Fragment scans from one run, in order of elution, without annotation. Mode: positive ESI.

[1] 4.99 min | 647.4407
# tall, above 50% of base peak
171.1390
# medium, 10-50%
647.4407
# short, below 10%
172.1424	629.4128	89.0601	133.0862

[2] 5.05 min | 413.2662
# tall, above 50% of base peak
413.2663
# medium, 10-50%
171.1403
# short, below 10%
411.2357	411.2847	177.1092	97.0998	376.2721	351.1818	303.0765	401.7637	149.1359	279.1563	395.7449	80.0533

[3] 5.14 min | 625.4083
# tall, above 50% of base peak
622.0294
# medium, 10-50%
411.2511	623.0317	412.2543
# short, below 10%
540.0049	245.9387	558.0169

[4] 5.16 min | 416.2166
# tall, above 50% of base peak
119.0862
# medium, 10-50%
135.0807	120.0891

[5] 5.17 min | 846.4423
# tall, above 50% of base peak
415.2118	119.0864
# medium, 10-50%
416.2143	432.2387	135.0813	281.1390	437.1990	433.2416
# short, below 10%
417.2252	129.0552	120.0886

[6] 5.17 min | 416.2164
# tall, above 50% of base peak
119.0864
# medium, 10-50%
120.0902	135.0804

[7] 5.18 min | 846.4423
# tall, above 50% of base peak
415.2127
# medium, 10-50%
119.0860	432.2387	416.2166	135.0811	281.1378	437.1939	433.2519
# short, below 10%
129.0563

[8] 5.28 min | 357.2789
# tall, above 50% of base peak
357.2775
# medium, 10-50%
119.0850	147.1167	203.1787	135.1220	161.1330	91.0557	181.1207	315.1931	275.1979	193.1344	247.1689	201.1650
# short, below 10%
79.0531

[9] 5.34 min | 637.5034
# tall, above 50% of base peak
357.2807
# medium, 10-50%
227.1988	358.2853	209.1894	375.2895	245.2077	228.2068	199.1501
# short, below 10%
613.3486	191.1855	595.3347	257.1902	259.1717	221.1528

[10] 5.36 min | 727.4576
# tall, above 50% of base peak
415.2817
# medium, 10-50%
416.2863	433.2916	357.2778	358.2800
# short, below 10%
410.3240	417.2933	359.2826	725.3304	434.2993

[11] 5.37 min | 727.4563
# tall, above 50% of base peak
415.2834
# medium, 10-50%
416.2815	433.2950	413.2669
# short, below 10%
357.2785	358.2826	725.3358	417.2905

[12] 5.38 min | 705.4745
# tall, above 50% of base peak
357.2799
# medium, 10-50%
358.2820	355.2633	373.2745
# short, below 10%
375.2890	339.2687	133.1035	163.1498	215.1828	247.1699	195.1391

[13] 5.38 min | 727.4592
# tall, above 50% of base peak
415.2811
# medium, 10-50%
416.2854	413.2643	433.2941
# short, below 10%
358.2833	725.3326	414.2756	434.2982	665.3170

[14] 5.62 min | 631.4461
# tall, above 50% of base peak
199.1705
# medium, 10-50%
631.4460	200.1744
# short, below 10%
613.4142	133.0862

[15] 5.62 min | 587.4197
# tall, above 50% of base peak
199.1702
# medium, 10-50%
569.3888	587.4191	200.1734
# short, below 10%
133.0865	89.0608

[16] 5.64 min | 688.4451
# tall, above 50% of base peak
199.1698	688.4430
# medium, 10-50%
200.1743	103.0404	89.0597	349.1814
# short, below 10%
436.2481	144.0785	605.4207	489.2865	133.0910	635.4047	524.8202	101.0604

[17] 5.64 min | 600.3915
# tall, above 50% of base peak
199.1699
# medium, 10-50%
600.3939
# short, below 10%
200.1759	103.0401	583.3775

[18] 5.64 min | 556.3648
# tall, above 50% of base peak
199.1700
# medium, 10-50%
556.3694	200.1726
# short, below 10%
539.3441	103.0399	228.2094

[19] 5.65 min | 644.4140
# tall, above 50% of base peak
199.1702
# medium, 10-50%
644.4185	133.0885
# short, below 10%
641.3815	89.0613	136.9206	635.3745	539.2433	627.3846	436.7649	240.1229	101.0575	451.2286	157.1072

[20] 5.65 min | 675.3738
# tall, above 50% of base peak
199.1702
# medium, 10-50%
200.1739	349.1826
# short, below 10%
657.4432	89.0592	133.0847

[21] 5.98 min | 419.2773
# tall, above 50% of base peak
419.2763
# short, below 10%
417.2617	357.2292	258.9950	79.0597	108.0451	133.1023	295.0200	137.0609	385.3271	128.0621	219.1327	342.1975	379.1635

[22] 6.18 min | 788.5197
# tall, above 50% of base peak
227.2013
# medium, 10-50%
788.5230	133.0867	89.0598	228.2049
# short, below 10%
177.1140	247.2081	291.2319	773.5265

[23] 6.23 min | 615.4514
# tall, above 50% of base peak
227.2019
# medium, 10-50%
615.4511	597.4219	228.2053
# short, below 10%
133.0868	598.4253	89.0600

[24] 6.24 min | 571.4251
# tall, above 50% of base peak
227.2017
# medium, 10-50%
228.2049	553.3961
# short, below 10%
571.4245	133.0863	89.0602	554.4002

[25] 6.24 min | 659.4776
# tall, above 50% of base peak
227.2019
# medium, 10-50%
659.4773	228.2053	641.4477
# short, below 10%
133.0865	89.0603

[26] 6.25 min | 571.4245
# tall, above 50% of base peak
227.2019
# medium, 10-50%
553.3958	228.2053	571.4249
# short, below 10%
554.3987	133.0863

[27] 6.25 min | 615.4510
# tall, above 50% of base peak
227.2019
# medium, 10-50%
228.2054	615.4507	597.4203
# short, below 10%
133.0867	89.0601	598.4246

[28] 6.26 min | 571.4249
# tall, above 50% of base peak
227.2018
# medium, 10-50%
553.3953	228.2052	571.4252
# short, below 10%
554.3990	133.0867

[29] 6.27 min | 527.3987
# tall, above 50% of base peak
227.2017
# medium, 10-50%
228.2052	509.3697
# short, below 10%
527.3993	510.3733

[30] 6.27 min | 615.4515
# tall, above 50% of base peak
227.2019
# medium, 10-50%
228.2053	615.4513	597.4212
# short, below 10%
133.0868	89.0602	598.4255

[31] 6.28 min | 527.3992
# tall, above 50% of base peak
227.2020
# medium, 10-50%
509.3694	228.2053
# short, below 10%
527.3980	510.3719

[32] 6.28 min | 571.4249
# tall, above 50% of base peak
227.2020
# medium, 10-50%
228.2050	553.3961
# short, below 10%
571.4247	89.0606	554.3998	133.0866

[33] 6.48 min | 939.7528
# tall, above 50% of base peak
639.4879	339.2234
# medium, 10-50%
357.2324	640.4924	375.2412	345.2393	321.2115
# short, below 10%
340.2259	358.2390	641.4962	937.5798

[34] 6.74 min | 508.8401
# tall, above 50% of base peak
255.2325
# medium, 10-50%
256.2390	89.0600	507.2971	133.0860
# short, below 10%
177.1135	500.3288	508.8406	117.0913	500.8447	327.2047

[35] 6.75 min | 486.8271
# tall, above 50% of base peak
255.2326
# medium, 10-50%
256.2368	485.3095	133.0900
# short, below 10%
177.1132	478.3183	89.0606	484.2953

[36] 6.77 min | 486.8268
# tall, above 50% of base peak
255.2327
# medium, 10-50%
256.2360	89.0610
# short, below 10%
133.0875	188.1042	485.3098	478.8188	210.1165	485.2742	257.2440	421.2473	233.2303

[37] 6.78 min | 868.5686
# tall, above 50% of base peak
868.5699
# medium, 10-50%
255.2339
# short, below 10%
256.2362	864.6168	865.6179	133.0875	257.2400	89.0599	639.3445	177.1162	809.4355

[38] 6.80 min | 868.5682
# tall, above 50% of base peak
868.5689
# medium, 10-50%
255.2342
# short, below 10%
256.2397	864.6121	257.2382	865.6229	639.3521	89.0600	133.0867	866.5533

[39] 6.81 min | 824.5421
# tall, above 50% of base peak
824.5422
# short, below 10%
255.2329	256.2369	820.5865	821.5952	257.2370	595.3289	89.0616	133.0847

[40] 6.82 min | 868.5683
# tall, above 50% of base peak
868.5688
# medium, 10-50%
255.2338
# short, below 10%
256.2360	864.6219	865.6241	133.0854	639.3623	257.2387	134.0923	864.5504	87.0447	89.0576	221.1428

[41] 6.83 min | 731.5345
# tall, above 50% of base peak
255.2332
# medium, 10-50%
256.2363	731.5331
# short, below 10%
133.0868	713.5046	89.0600

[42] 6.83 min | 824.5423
# tall, above 50% of base peak
824.5424
# short, below 10%
255.2341	256.2372	820.5880	257.2394	821.5881	89.0618

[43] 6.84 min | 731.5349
# tall, above 50% of base peak
255.2332
# medium, 10-50%
731.5337	256.2366	713.5038
# short, below 10%
133.0867	89.0603

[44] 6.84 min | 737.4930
# tall, above 50% of base peak
735.4870
# medium, 10-50%
737.4935

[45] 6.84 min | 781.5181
# tall, above 50% of base peak
779.5134
# medium, 10-50%
781.5198

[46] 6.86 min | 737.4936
# tall, above 50% of base peak
735.4871
# medium, 10-50%
737.4911

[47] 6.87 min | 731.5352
# tall, above 50% of base peak
255.2330
# medium, 10-50%
731.5344	256.2366
# short, below 10%
133.0868	713.5047	89.0601

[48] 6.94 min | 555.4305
# tall, above 50% of base peak
255.2332
# medium, 10-50%
256.2367	537.4001
# short, below 10%
555.4283	538.4023

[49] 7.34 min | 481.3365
# tall, above 50% of base peak
283.2641
# medium, 10-50%
284.2687	133.0891
# short, below 10%
89.0606	177.1125	155.0992	479.3366	221.1415	87.0438	239.2343

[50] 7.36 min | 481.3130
# tall, above 50% of base peak
283.2641	481.3074
# medium, 10-50%
284.2689	133.0865	89.0601
# short, below 10%
239.2412	479.3268

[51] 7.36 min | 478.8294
# tall, above 50% of base peak
283.2629
# medium, 10-50%
284.2679	89.0606
# short, below 10%
470.3177	177.1134	133.0879	352.2145	109.1009	329.7375	239.2372	285.2749	210.1139

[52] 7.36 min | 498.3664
# tall, above 50% of base peak
283.2647
# medium, 10-50%
284.2678	133.0868	89.0601
# short, below 10%
492.3314	177.1153	495.3287	81.0673	166.0899	239.2382	95.0854

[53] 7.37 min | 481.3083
# tall, above 50% of base peak
481.3076	283.2643
# medium, 10-50%
284.2690	177.1121	133.0867
# short, below 10%
89.0603	239.2380	155.0996

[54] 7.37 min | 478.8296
# tall, above 50% of base peak
283.2653
# medium, 10-50%
284.2626	89.0597
# short, below 10%
239.2374	87.0458	177.1118	133.0904	232.1379	168.8675	470.8116	85.1000	95.0857

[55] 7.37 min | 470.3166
# tall, above 50% of base peak
283.2646
# medium, 10-50%
284.2703	470.3146
# short, below 10%
97.0993	85.1012	89.0588	239.2374	322.3106	177.1163	182.1638	95.0899	283.2151	232.0324	468.2965

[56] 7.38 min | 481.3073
# tall, above 50% of base peak
481.3070	283.2650
# medium, 10-50%
284.2647
# short, below 10%
479.3345	133.0881	95.0857	239.2372	89.0625	177.1173	240.2420

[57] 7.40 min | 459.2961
# tall, above 50% of base peak
283.2644	459.2950
# medium, 10-50%
89.0585	457.3519	133.0861	284.2651	265.1635
# short, below 10%
188.1085	457.2702	456.8047	371.2261	239.2330	285.2693	307.2622

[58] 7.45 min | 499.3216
# tall, above 50% of base peak
499.3267
# medium, 10-50%
133.0883
# short, below 10%
441.3327	87.0495	497.3611	409.2142	177.1133	496.3252	263.2426	382.3035	261.2516	199.1149	83.0879	123.1195

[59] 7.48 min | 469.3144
# tall, above 50% of base peak
469.3147
# short, below 10%
466.5438	411.3056	457.7915	175.1243	309.2906	322.3201	403.3409	131.0704	466.3593	87.0441	118.0660	133.0863	188.0719

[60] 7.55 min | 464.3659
# tall, above 50% of base peak
283.2652
# medium, 10-50%
284.2653
# short, below 10%
135.1184	179.1039	165.0819	311.7177	461.4287	257.2283	427.3617	461.3720	207.1247	345.2846	89.0586	317.0686

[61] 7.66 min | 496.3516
# tall, above 50% of base peak
283.2640
# medium, 10-50%
284.2677	477.3727
# short, below 10%
133.0847	285.2759	494.5663	87.0431	494.4057	85.1026	478.3798	155.1006

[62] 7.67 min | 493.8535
# tall, above 50% of base peak
283.2651
# medium, 10-50%
284.2690	477.3770
# short, below 10%
485.3434	89.0590	478.3887	166.0867	133.0886	232.1335	373.7220	485.8454	388.1163

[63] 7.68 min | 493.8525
# tall, above 50% of base peak
283.2644
# medium, 10-50%
89.0603	177.1184	284.2705
# short, below 10%
210.1246	482.8693	133.0888	485.8376	477.3845	485.3386	97.1004	309.1910	278.2269	320.6910

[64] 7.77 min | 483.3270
# tall, above 50% of base peak
481.3531
# medium, 10-50%
483.3275

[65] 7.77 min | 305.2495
# tall, above 50% of base peak
286.2850	79.0546
# medium, 10-50%
252.8571

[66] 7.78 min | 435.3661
# tall, above 50% of base peak
98.9846
# medium, 10-50%
433.2921
# short, below 10%
197.0106	248.2442	116.9912	214.9953	248.9276	229.0034	377.2993	93.0717	283.2676	254.1981	310.2781	335.3746

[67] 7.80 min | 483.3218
# tall, above 50% of base peak
481.3491
# short, below 10%
481.4333	101.0961	135.1183	464.3997	163.0691	481.2772

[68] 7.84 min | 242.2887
# tall, above 50% of base peak
85.1024
# medium, 10-50%
76.0389	174.1032	141.1631

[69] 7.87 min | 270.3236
# tall, above 50% of base peak
262.8977	203.8824	85.1014	151.1509	97.1021

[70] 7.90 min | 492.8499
# tall, above 50% of base peak
311.2961
# medium, 10-50%
89.0599	312.2953	133.0841
# short, below 10%
177.1109	221.1392	127.1122	313.2971	298.2866	165.0984	227.2024

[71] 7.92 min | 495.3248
# tall, above 50% of base peak
495.3237	311.2969
# medium, 10-50%
89.0613	312.3007	133.0875
# short, below 10%
177.1134	313.3033

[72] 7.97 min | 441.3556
# tall, above 50% of base peak
441.3554
# short, below 10%
267.2744	438.5018	439.5108	312.2969	425.8321	219.1723	240.2754	195.1731	311.2893	227.1616	244.1961	284.1749	425.2877

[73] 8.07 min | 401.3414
# tall, above 50% of base peak
401.3407
# medium, 10-50%
383.3456	165.1675
# short, below 10%
95.0872	121.1053	384.3297	133.0884	253.1962	227.2066	171.1242	343.7267	81.0661	219.1676	137.1331

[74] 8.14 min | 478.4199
# tall, above 50% of base peak
311.2951
# medium, 10-50%
312.2984	461.3788
# short, below 10%
89.0622	195.1273

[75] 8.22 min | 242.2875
# tall, above 50% of base peak
242.2854
# medium, 10-50%
85.1030
# short, below 10%
201.8665	223.0661

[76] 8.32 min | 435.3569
# tall, above 50% of base peak
98.9842
# medium, 10-50%
116.9946	267.1755
# short, below 10%
433.2962	214.9862

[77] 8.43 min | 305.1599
# tall, above 50% of base peak
305.1558	80.0485
# medium, 10-50%
155.1492	244.1629	200.1784	242.8891

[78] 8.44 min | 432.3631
# tall, above 50% of base peak
98.9840
# medium, 10-50%
116.9952	191.1076	151.0764	189.0922	213.0120	430.2817	192.1109	207.0998	417.4659
# short, below 10%
151.0396	179.0012	135.0741	113.1324

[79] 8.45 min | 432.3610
# tall, above 50% of base peak
98.9846
# medium, 10-50%
432.3602	166.0961	116.9966	267.1727	191.1046
# short, below 10%
164.0887	192.1122	415.2428	213.0193	109.0989	203.1021	193.0792	321.3190

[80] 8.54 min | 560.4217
# tall, above 50% of base peak
557.4401
# medium, 10-50%
558.4391	117.0933	175.1347
# short, below 10%
115.1117	173.1550	233.1809	200.1438	339.3293	86.0600	186.9035	99.0806	515.3028

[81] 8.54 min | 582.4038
# tall, above 50% of base peak
582.4050
# medium, 10-50%
311.3000	580.4726	173.1591	115.1086	301.2181	579.9330	133.0887	308.2049	563.4822
# short, below 10%
190.9571	312.2927	259.1456	330.7409

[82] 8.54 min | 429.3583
# tall, above 50% of base peak
427.2998
# medium, 10-50%
427.3569	165.0367	202.8051	95.0814	213.0009	235.1311	94.0639	241.1899	221.2216	312.3081	307.1396	393.3456	218.1962

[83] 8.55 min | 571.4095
# tall, above 50% of base peak
569.4008	173.1539	115.1126
# medium, 10-50%
214.1559	81.0324	185.1291	117.0934	174.1560	232.1947	231.1938	233.1771	369.2537	568.4277	175.1360

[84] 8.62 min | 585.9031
# tall, above 50% of base peak
227.2024	582.9043
# medium, 10-50%
228.2014	582.3999	583.4067	558.0071	231.1903	568.5051	291.2116	169.1227	583.4618	582.5298	391.7771
# short, below 10%
221.0875

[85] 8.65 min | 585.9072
# tall, above 50% of base peak
227.2009
# medium, 10-50%
585.9059	582.9031	199.1693	567.5024	582.4059	117.0919	583.4151	228.2070	562.8879	583.9348	207.2036
# short, below 10%
309.2870	478.6891

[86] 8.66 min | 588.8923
# tall, above 50% of base peak
588.8880	227.1985
# medium, 10-50%
585.9078	586.4097	586.0460	339.3291	334.2463	549.5020	117.0897	255.2384	567.5035	352.2515
# short, below 10%
568.5070	175.1306

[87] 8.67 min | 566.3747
# tall, above 50% of base peak
566.3765	227.2006
# medium, 10-50%
310.3090	563.3758	117.0907	117.0559	282.2827	255.2285	228.2054	100.0743	299.3127
# short, below 10%
311.3170	564.3815	518.5720

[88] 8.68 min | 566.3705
# tall, above 50% of base peak
566.3696	227.2016
# medium, 10-50%
228.2062	310.3118	564.3927	283.2743	563.8961	117.0916	282.2807
# short, below 10%
140.0720	563.3681	142.0813	327.3359	255.2325

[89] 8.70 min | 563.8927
# tall, above 50% of base peak
227.2012	310.3065	561.3374	282.2809
# medium, 10-50%
562.3239	183.1729	283.2776	271.1368	561.2971	157.1212	457.1830	171.1331	350.1768	443.2730

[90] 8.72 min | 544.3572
# tall, above 50% of base peak
544.3622
# medium, 10-50%
227.2030	228.2064	117.0901	313.3079
# short, below 10%
115.1184	527.2850	288.2211	301.1985	184.0773	246.1279	81.0332	195.1078	425.3063

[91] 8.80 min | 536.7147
# tall, above 50% of base peak
282.2794
# medium, 10-50%
244.1680	293.2252	117.0908	215.1482	233.1730	227.1953	108.0849	515.7856	190.0991
# short, below 10%
309.2209	262.1867	131.0725	157.1133

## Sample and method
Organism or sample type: Homo sapiens
Acquired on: maXis impact HD
Study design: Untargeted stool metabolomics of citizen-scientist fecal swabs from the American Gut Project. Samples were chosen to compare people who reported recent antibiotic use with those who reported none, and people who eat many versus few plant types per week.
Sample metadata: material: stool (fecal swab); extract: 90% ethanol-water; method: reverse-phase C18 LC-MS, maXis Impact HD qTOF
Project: American Gut Phase 1 - Metabolomics
Accession: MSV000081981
